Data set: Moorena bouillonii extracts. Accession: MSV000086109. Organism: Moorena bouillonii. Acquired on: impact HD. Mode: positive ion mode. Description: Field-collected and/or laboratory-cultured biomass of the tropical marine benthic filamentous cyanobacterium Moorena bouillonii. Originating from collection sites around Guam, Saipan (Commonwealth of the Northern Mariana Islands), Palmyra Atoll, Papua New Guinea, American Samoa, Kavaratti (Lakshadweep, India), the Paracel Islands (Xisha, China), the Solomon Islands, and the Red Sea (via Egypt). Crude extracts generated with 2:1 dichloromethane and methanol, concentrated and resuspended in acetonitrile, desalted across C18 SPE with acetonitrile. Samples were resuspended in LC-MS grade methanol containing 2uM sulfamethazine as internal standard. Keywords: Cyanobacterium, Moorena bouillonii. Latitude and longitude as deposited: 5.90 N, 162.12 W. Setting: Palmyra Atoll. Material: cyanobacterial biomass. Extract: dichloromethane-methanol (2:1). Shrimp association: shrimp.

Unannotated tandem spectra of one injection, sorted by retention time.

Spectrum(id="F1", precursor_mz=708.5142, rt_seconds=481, peakList=[(398.2745,5),(439.1960,19),(440.2041,5),(495.2631,87),(496.2665,41),(497.2740,8),(551.3261,100),(552.3272,37),(553.3335,8),(607.3915,92),(608.3958,48),(609.3951,8),(639.4935,4),(663.4551,66),(664.4563,34),(665.4666,8)])

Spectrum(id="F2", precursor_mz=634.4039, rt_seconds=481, peakList=[(124.9954,4),(156.1155,4),(210.1305,20),(211.1360,5),(225.0569,70),(226.0609,6),(232.1147,9),(250.1270,4),(312.1707,3),(352.1635,54),(353.1668,10),(479.2685,31),(480.2733,9),(634.4038,100)])

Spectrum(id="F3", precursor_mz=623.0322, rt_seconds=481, peakList=[(245.9215,4),(289.9318,4),(299.1858,5),(329.9465,4),(331.9451,10),(349.1898,7),(351.9502,5),(353.9469,4),(373.9594,6),(393.9652,20),(395.9575,4),(413.9701,13),(415.9667,10),(455.9824,13),(457.9792,4),(475.9917,17),(477.9851,30),(478.9827,5),(540.0046,86),(541.0085,7),(558.0157,27),(623.0322,100)])

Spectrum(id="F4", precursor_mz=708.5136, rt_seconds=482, peakList=[(156.1150,5),(439.1955,13),(495.2631,100),(496.2682,25),(497.2716,7),(551.3278,100),(552.3271,40),(553.3289,10),(607.3898,99),(608.3965,35),(609.4024,12),(663.4533,82),(664.4592,35),(665.4622,5),(705.5419,4)])

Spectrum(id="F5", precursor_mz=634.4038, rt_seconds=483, peakList=[(124.9946,3),(156.1167,4),(210.1305,25),(225.0565,58),(226.0591,8),(232.1146,9),(352.1640,56),(353.1671,10),(374.2593,5),(375.2635,5),(383.2541,3),(479.2690,31),(480.2722,8),(634.4038,100)])

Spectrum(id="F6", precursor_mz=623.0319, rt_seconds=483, peakList=[(125.9645,4),(289.9309,6),(291.9274,4),(311.9355,4),(329.9498,4),(331.9426,9),(349.1905,5),(351.9509,8),(393.9638,19),(395.9579,5),(413.9711,11),(415.9644,10),(455.9839,13),(457.9816,5),(475.9915,15),(477.9868,32),(478.9807,4),(540.0042,83),(541.0060,11),(558.0169,27),(623.0319,100)])

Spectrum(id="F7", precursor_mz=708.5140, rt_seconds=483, peakList=[(439.2034,16),(440.2039,6),(495.2627,85),(496.2681,29),(551.3290,100),(552.3296,29),(553.3263,9),(607.3904,84),(608.3954,49),(609.3889,6),(663.4570,76),(664.4574,30),(665.4639,8),(706.5578,4)])

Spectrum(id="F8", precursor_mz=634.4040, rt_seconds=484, peakList=[(124.9954,3),(156.1152,3),(210.1310,20),(211.1338,3),(225.0571,67),(226.0604,7),(232.1150,9),(250.1284,3),(352.1640,56),(353.1660,12),(374.2566,4),(375.2610,4),(479.2691,29),(480.2729,7),(634.4043,100)])

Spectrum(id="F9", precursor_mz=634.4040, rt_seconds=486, peakList=[(124.9952,4),(156.1154,4),(210.1313,20),(211.1341,3),(225.0566,57),(226.0600,5),(232.1142,8),(250.1261,2),(312.1693,2),(352.1646,43),(353.1684,7),(375.2583,3),(479.2685,28),(480.2743,6),(631.5201,3),(634.4042,100)])

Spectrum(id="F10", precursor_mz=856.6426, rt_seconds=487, peakList=[(210.1303,2),(262.1288,7),(347.2550,1),(362.1859,4),(363.1953,2),(447.2986,3),(474.2946,2),(489.2885,4),(490.2878,1),(502.3817,1),(574.4088,1),(575.4335,1),(602.4391,5),(603.4276,2),(616.3923,7),(617.3931,2),(701.5060,3),(729.5423,2),(856.6417,100)])

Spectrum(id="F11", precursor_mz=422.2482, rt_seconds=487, peakList=[(85.0582,4),(100.0827,14),(114.0998,100),(115.1027,11),(184.1128,5),(237.0933,5),(361.2602,5),(365.1896,5),(420.3044,6),(422.2465,25)])

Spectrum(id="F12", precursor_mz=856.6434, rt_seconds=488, peakList=[(120.0156,1),(210.1300,5),(262.1272,9),(263.1292,1),(362.1836,6),(377.2383,1),(447.3061,2),(489.2882,5),(574.4127,2),(577.3124,1),(602.4418,5),(603.4460,1),(616.3949,5),(617.4014,2),(701.5082,2),(729.5358,3),(730.5362,1),(853.4712,1),(856.6428,100)])

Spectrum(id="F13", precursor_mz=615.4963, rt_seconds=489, peakList=[(84.9979,7),(100.0834,7),(156.1155,8),(157.0633,6),(185.0619,8),(210.1323,22),(312.1717,12),(359.2473,70),(360.2505,22),(362.1828,3),(612.5286,3),(613.5541,4),(615.4955,100)])

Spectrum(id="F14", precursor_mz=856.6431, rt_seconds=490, peakList=[(210.1308,4),(232.1173,1),(262.1277,8),(263.1368,1),(347.2497,1),(362.1852,5),(377.2293,1),(447.3008,1),(474.2969,1),(489.2959,5),(490.2999,1),(502.3855,2),(503.4030,1),(574.4048,2),(602.4431,3),(603.4395,2),(616.3917,6),(617.4023,3),(701.5159,1),(729.5436,2),(730.5449,1),(856.6411,100)])

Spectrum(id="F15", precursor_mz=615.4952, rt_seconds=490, peakList=[(84.9971,3),(100.0823,5),(156.1156,5),(157.0629,6),(185.0602,4),(210.1324,14),(262.1298,3),(284.1705,3),(312.1703,7),(313.1694,6),(359.2471,62),(360.2522,11),(361.2595,3),(362.1884,4),(615.4949,100)])

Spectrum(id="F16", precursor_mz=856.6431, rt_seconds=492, peakList=[(210.1301,2),(232.1168,1),(262.1276,12),(263.1334,1),(347.2480,2),(362.1826,7),(363.1891,2),(447.3138,2),(474.2860,1),(489.2884,4),(490.2953,2),(502.3834,2),(602.4432,4),(616.3941,6),(617.3958,3),(701.5099,1),(729.5410,5),(730.5421,2),(853.4550,1),(856.6439,100)])

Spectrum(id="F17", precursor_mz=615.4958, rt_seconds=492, peakList=[(84.9976,3),(156.1161,3),(185.0623,4),(210.1301,10),(312.1687,7),(359.2467,63),(360.2497,18),(362.1839,3),(615.4957,100)])

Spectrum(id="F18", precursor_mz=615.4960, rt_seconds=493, peakList=[(210.1305,7),(312.1697,7),(359.2475,70),(360.2514,16),(615.4968,100)])

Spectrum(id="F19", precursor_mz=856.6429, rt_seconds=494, peakList=[(210.1319,3),(262.1274,9),(263.1325,1),(347.2485,1),(362.1891,5),(363.1867,1),(447.2982,2),(448.3109,1),(489.2922,3),(490.2950,1),(502.3808,2),(574.4064,1),(602.4333,4),(616.3922,5),(617.3904,1),(702.4967,1),(729.5332,2),(730.5457,1),(856.6432,100)])

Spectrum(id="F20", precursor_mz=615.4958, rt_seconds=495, peakList=[(210.1309,4),(312.1690,5),(359.2468,65),(360.2504,15),(615.4952,100)])

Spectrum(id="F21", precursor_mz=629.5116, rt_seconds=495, peakList=[(100.0808,2),(156.1156,1),(210.1311,10),(225.0566,30),(232.1142,5),(328.1672,2),(334.1564,2),(352.1619,36),(355.0638,2),(365.1931,2),(479.2722,15),(626.3848,2),(626.5411,3),(626.6689,2),(627.4922,2),(627.5473,3),(629.5135,100)])

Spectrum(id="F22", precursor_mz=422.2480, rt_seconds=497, peakList=[(114.1002,100),(115.1052,4),(179.0471,5),(184.1140,8),(295.1028,4),(363.1732,5),(365.1886,5),(422.2480,18)])

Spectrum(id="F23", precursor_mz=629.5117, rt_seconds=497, peakList=[(210.1295,23),(225.0572,40),(232.1159,6),(312.1757,3),(352.1644,58),(377.2464,2),(479.2677,31),(626.5419,9),(627.5010,3),(627.5432,5),(629.5118,100)])

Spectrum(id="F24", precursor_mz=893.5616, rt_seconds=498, peakList=[(539.2391,100),(540.2447,41),(541.2442,9),(615.2571,22),(616.2626,13),(893.5580,27)])

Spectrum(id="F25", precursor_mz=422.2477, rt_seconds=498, peakList=[(114.1002,100),(115.1032,13),(160.1114,5),(184.1114,6),(237.0946,8),(321.1304,6),(419.2661,4),(420.3008,6),(422.2421,23)])

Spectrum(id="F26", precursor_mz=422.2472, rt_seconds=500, peakList=[(114.1007,100),(115.1041,7),(160.1191,5),(163.0495,5),(166.0990,8),(184.1130,5),(237.0933,11),(307.1425,6),(365.1807,8),(419.2773,5),(420.2766,5),(422.2481,17)])

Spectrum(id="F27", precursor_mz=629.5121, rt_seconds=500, peakList=[(156.1147,6),(181.0622,3),(182.1319,5),(185.0574,3),(210.1323,27),(225.0564,64),(232.1165,11),(299.0549,6),(312.1693,6),(352.1641,53),(355.0603,7),(365.1974,3),(373.2289,4),(373.2648,3),(479.2708,33),(626.5433,18),(627.4924,4),(627.5390,6),(627.6586,3),(629.5112,100)])

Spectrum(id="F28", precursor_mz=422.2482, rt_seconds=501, peakList=[(85.0565,4),(114.1006,100),(115.1029,9),(121.0402,5),(123.0124,7),(137.0379,5),(160.1138,7),(184.1143,10),(237.0924,7),(279.1079,5),(374.2708,4),(422.2448,13)])

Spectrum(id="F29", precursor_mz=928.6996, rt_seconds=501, peakList=[(262.1270,3),(263.1321,3),(355.0577,3),(356.0577,2),(489.2939,3),(519.3608,2),(573.1932,2),(616.3957,6),(617.3939,2),(674.5010,2),(801.6011,3),(928.7025,100)])

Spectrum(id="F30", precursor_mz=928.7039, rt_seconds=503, peakList=[(210.1267,2),(262.1285,7),(355.0590,2),(362.1864,2),(489.2896,4),(573.2141,1),(574.4365,2),(616.3970,4),(617.4031,2),(928.7020,100)])

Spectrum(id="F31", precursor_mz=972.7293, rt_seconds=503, peakList=[(262.1277,6),(362.1915,3),(538.2393,2),(616.3860,7),(617.4010,3),(970.7089,3),(972.7278,100)])

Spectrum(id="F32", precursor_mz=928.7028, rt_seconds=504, peakList=[(362.1840,3),(489.2876,3),(616.3886,3),(617.3953,2),(674.5034,1),(801.5975,2),(928.7016,100)])

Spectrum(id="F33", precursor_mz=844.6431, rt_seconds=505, peakList=[(210.1296,6),(262.1282,11),(263.1338,2),(310.1601,1),(362.1848,4),(435.3066,2),(489.2878,3),(490.3855,2),(562.4027,2),(565.2515,2),(590.4381,8),(591.4459,3),(615.4642,2),(616.3961,4),(617.4003,3),(689.5120,2),(717.5370,4),(842.6544,2),(844.6440,100)])

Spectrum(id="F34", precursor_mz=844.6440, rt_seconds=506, peakList=[(193.0645,1),(210.1303,5),(262.1250,11),(325.1525,1),(362.1886,4),(363.1890,2),(435.3030,1),(474.2914,1),(489.2949,4),(490.2981,2),(490.3813,2),(562.4109,2),(566.2356,2),(590.4428,4),(616.3889,5),(617.3996,3),(669.5866,1),(689.5151,2),(690.5166,1),(717.5479,4),(718.5433,3),(841.4130,1),(842.7139,1),(844.6432,100)])

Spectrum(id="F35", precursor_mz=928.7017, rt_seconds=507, peakList=[(262.1253,6),(362.1869,4),(489.2640,2),(616.4006,6),(802.5952,2),(928.7025,100)])

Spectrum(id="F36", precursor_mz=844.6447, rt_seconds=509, peakList=[(210.1304,4),(211.1366,1),(262.1271,9),(263.1296,2),(362.1820,5),(474.2858,1),(489.2924,4),(490.3793,2),(562.4060,2),(565.2390,4),(590.4408,3),(591.4381,2),(616.3899,8),(617.3955,3),(618.4044,1),(689.5092,1),(717.5450,3),(844.6443,100)])

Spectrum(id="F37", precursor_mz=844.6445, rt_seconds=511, peakList=[(210.1320,5),(222.1301,1),(232.1130,1),(262.1275,15),(263.1355,2),(335.2524,1),(362.1848,6),(363.1918,3),(377.2328,1),(435.3029,3),(474.2933,1),(475.2909,1),(489.2878,5),(490.2954,1),(490.3823,2),(491.3883,1),(562.4030,2),(565.2456,3),(590.4377,5),(591.4447,3),(616.3915,9),(617.3962,4),(689.4952,1),(717.5435,3),(718.5463,1),(844.6425,100)])

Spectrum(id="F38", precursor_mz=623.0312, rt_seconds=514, peakList=[(125.9641,5),(225.0558,5),(247.9174,5),(267.9284,5),(269.9238,5),(287.9335,6),(289.9278,5),(290.9134,7),(292.9094,4),(309.9389,5),(331.9463,14),(351.9541,7),(353.9485,6),(373.9568,5),(393.9630,23),(395.9606,5),(413.9709,12),(415.9651,14),(455.9821,20),(457.9806,7),(475.9924,23),(477.9853,42),(478.9863,4),(540.0036,100),(541.0056,10),(558.0167,29),(620.3890,6),(623.0322,100)])

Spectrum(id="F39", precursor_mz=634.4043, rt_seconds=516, peakList=[(124.9951,4),(156.1151,5),(210.1319,26),(211.1341,5),(225.0565,62),(226.0595,7),(232.1143,9),(352.1649,55),(353.1663,9),(479.2675,29),(480.2729,8),(634.4042,100)])

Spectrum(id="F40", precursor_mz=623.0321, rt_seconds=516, peakList=[(225.0598,4),(289.9317,6),(290.9189,4),(311.9376,5),(329.9485,4),(331.9432,12),(351.9534,8),(353.9436,4),(393.9658,14),(413.9688,10),(415.9658,12),(455.9847,18),(457.9781,6),(475.9925,19),(477.9860,37),(478.9800,4),(540.0057,96),(541.0065,7),(558.0178,26),(623.0322,100)])

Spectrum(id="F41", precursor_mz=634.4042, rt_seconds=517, peakList=[(156.1155,3),(210.1309,20),(211.1355,3),(225.0569,67),(226.0620,6),(232.1156,9),(352.1642,62),(353.1689,9),(479.2689,26),(480.2732,9),(634.4045,100)])

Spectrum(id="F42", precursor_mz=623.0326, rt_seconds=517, peakList=[(125.9663,4),(225.0580,4),(248.9630,4),(269.9252,5),(287.9376,6),(331.9475,10),(351.9503,9),(353.9520,5),(393.9638,18),(395.9604,4),(411.9747,4),(413.9719,12),(415.9659,12),(455.9822,16),(457.9792,7),(475.9888,15),(477.9857,34),(478.9848,4),(495.9976,4),(540.0047,86),(541.0081,13),(558.0156,29),(559.0138,4),(620.3854,7),(623.0327,100)])

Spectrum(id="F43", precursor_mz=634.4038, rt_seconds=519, peakList=[(124.9944,3),(156.1153,3),(210.1317,22),(211.1347,3),(225.0569,62),(226.0607,7),(232.1155,9),(352.1645,50),(353.1669,9),(479.2700,28),(480.2742,7),(634.4039,100)])

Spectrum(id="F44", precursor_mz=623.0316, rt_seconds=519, peakList=[(274.9210,4),(287.9362,5),(289.9298,7),(290.9144,4),(331.9439,9),(333.9420,5),(351.9511,8),(353.9467,4),(373.9526,4),(393.9650,22),(395.9597,5),(413.9704,12),(415.9659,13),(455.9819,19),(457.9795,6),(475.9889,18),(477.9846,26),(478.9829,4),(540.0051,74),(541.0065,9),(558.0123,27),(620.3944,5),(623.0309,100)])

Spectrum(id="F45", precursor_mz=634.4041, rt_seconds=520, peakList=[(124.9943,7),(156.1150,4),(210.1312,21),(211.1358,3),(225.0565,55),(226.0594,5),(232.1146,10),(250.1272,4),(352.1638,58),(353.1679,9),(479.2679,26),(480.2719,9),(634.4037,100)])

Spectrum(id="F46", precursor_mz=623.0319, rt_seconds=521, peakList=[(269.9207,5),(289.9321,5),(331.9439,11),(351.9468,7),(373.9584,4),(393.9642,15),(395.9630,6),(413.9672,14),(415.9663,10),(455.9828,15),(457.9779,4),(475.9908,21),(477.9876,31),(540.0033,85),(541.0067,10),(558.0155,24),(620.3980,7),(623.0307,100)])

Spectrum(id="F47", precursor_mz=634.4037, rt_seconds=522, peakList=[(124.9954,4),(210.1312,25),(225.0567,67),(226.0599,6),(232.1142,8),(250.1279,4),(352.1635,50),(353.1674,11),(479.2688,33),(480.2719,10),(634.4039,100)])

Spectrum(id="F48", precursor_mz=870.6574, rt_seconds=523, peakList=[(262.1293,5),(533.2554,12),(592.2675,24),(593.2749,100),(594.2795,39),(595.2827,7),(870.6577,57)])

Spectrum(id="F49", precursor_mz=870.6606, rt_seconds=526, peakList=[(262.1250,5),(362.1839,5),(533.2511,10),(592.2676,27),(593.2751,100),(594.2781,35),(595.2777,7),(870.6601,71)])

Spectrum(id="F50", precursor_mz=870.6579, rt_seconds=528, peakList=[(262.1280,9),(362.1871,5),(533.2542,16),(534.2555,5),(592.2690,27),(593.2754,100),(594.2789,34),(595.2824,7),(616.3980,5),(870.6599,93)])

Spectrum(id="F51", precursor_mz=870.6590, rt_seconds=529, peakList=[(262.1274,9),(362.1837,3),(533.2507,10),(534.2554,5),(592.2726,21),(593.2749,83),(594.2800,30),(595.2801,7),(616.3921,6),(616.4536,4),(743.5539,4),(870.6602,100)])
